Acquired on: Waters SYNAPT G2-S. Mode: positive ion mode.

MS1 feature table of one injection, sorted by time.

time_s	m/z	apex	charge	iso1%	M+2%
1280	402.355	2.6e2	-	-	-
1281	416.367	3.0e2	-	-	-
1281	295.189	2.2e2	-	-	-
1281	892.524	2.2e2	-	-	-
1281	534.819	3.8e2	-	-	-
1281	551.327	2.1e2	-	-	-
1282	269.096	4.2e2	-	-	-
1282	512.809	4.0e2	2	44	-
1282	561.225	3.5e2	-	-	-
1282	473.392	2.8e2	-	-	-
1282	523.254	2.8e2	-	-	-
1282	133.063	2.6e2	-	-	-
1282	395.200	2.5e2	-	-	-
1283	512.805	3.6e2	2	48	-
1283	136.061	3.5e2	-	-	-
1284	556.270	4.4e2	1	42	-
1284	199.070	4.0e2	-	-	-
1284	490.795	3.5e2	2	80	-
1284	980.582	4.7e2	-	-	-
1284	1024.607	3.0e2	1	47	-
1284	279.088	3.0e2	-	-	-
1284	595.318	2.7e2	-	-	-
1284	477.295	3.8e2	2	76	-
1285	468.782	3.0e2	2	56	-
1285	981.579	2.6e2	1	68	-
1285	437.203	2.4e2	-	-	-
1285	576.406	2.3e2	-	-	-
1285	981.591	3.3e2	-	-	-
1285	105.069	4.6e2	-	-	-
1285	477.292	4.5e2	2	64	-
1285	637.296	4.7e2	-	-	-
1285	177.162	3.4e2	-	-	-
1285	361.232	2.7e2	-	-	-
1285	551.625	2.7e2	-	-	-
1285	295.190	2.5e2	-	-	-
1285	328.318	2.3e2	-	-	-
1285	439.198	2.2e2	-	-	-
1285	680.473	2.1e2	-	-	-
1286	542.267	3.5e2	-	-	-
1286	139.987	3.1e2	-	-	-
1286	876.520	2.7e2	-	-	-
1286	637.300	4.4e2	-	-	-
1286	477.300	3.8e2	-	-	-
1286	832.498	3.5e2	1	33	-
1286	227.124	3.0e2	-	-	-
1286	271.151	4.6e2	-	-	-
1286	569.299	4.4e2	-	-	-
1286	488.352	2.8e2	-	-	-
1286	405.257	2.5e2	-	-	-
1286	532.379	2.5e2	-	-	-
1287	313.144	3.6e2	-	-	-
1287	444.326	3.3e2	-	-	-
1287	848.512	2.7e2	-	-	-
1288	353.096	4.9e2	-	-	-
1288	427.300	3.1e2	-	-	-
1288	491.164	2.6e2	-	-	-
1288	486.206	2.6e2	1	37	-
1288	121.027	5.0e2	-	-	-
1288	383.275	4.0e2	-	-	-
1288	516.424	3.0e2	-	-	-
1288	506.182	2.7e2	-	-	-
1288	325.213	2.5e2	-	-	-
1288	893.534	4.2e2	-	-	-
1288	313.140	3.2e2	-	-	-
1289	551.622	2.5e2	-	-	-
1289	328.078	2.2e2	-	-	-
1289	109.100	2.2e2	-	-	-
1289	848.492	2.1e2	-	-	-
1289	319.148	3.6e2	-	-	-
1289	556.450	2.6e2	1	58	-
1289	369.343	2.3e2	-	-	-
1289	499.310	2.2e2	-	-	-
1290	681.475	2.3e2	-	-	-
1290	804.477	2.9e2	-	-	-
1291	428.369	4.2e2	-	-	-
1291	235.165	2.2e2	-	-	-
1291	428.364	4.1e2	1	47	-
1291	493.344	3.2e2	1	47	-
1291	499.305	2.9e2	-	-	-
1291	311.291	3.0e2	-	-	-
1291	100.956	2.5e2	-	-	-
1291	279.093	3.8e2	-	-	-
1292	488.393	5.0e2	-	-	-
1292	205.081	2.3e2	-	-	-
1292	760.455	2.2e2	-	-	-
1292	336.129	3.2e2	-	-	-
1292	685.433	2.9e2	-	-	-
1292	523.256	3.2e2	-	-	-
1292	543.335	2.4e2	-	-	-
1292	133.062	2.1e2	-	-	-
1293	595.308	4.3e2	-	-	-
1293	607.384	3.4e2	-	-	-
1293	355.279	2.9e2	1	27	-
1293	672.404	2.6e2	-	-	-
1293	395.236	2.2e2	-	-	-
1294	271.282	2.7e2	-	-	-
1294	383.136	2.1e2	-	-	-
1294	430.387	3.5e2	-	-	-
1294	405.275	2.2e2	-	-	-
1294	489.392	4.5e2	-	-	-
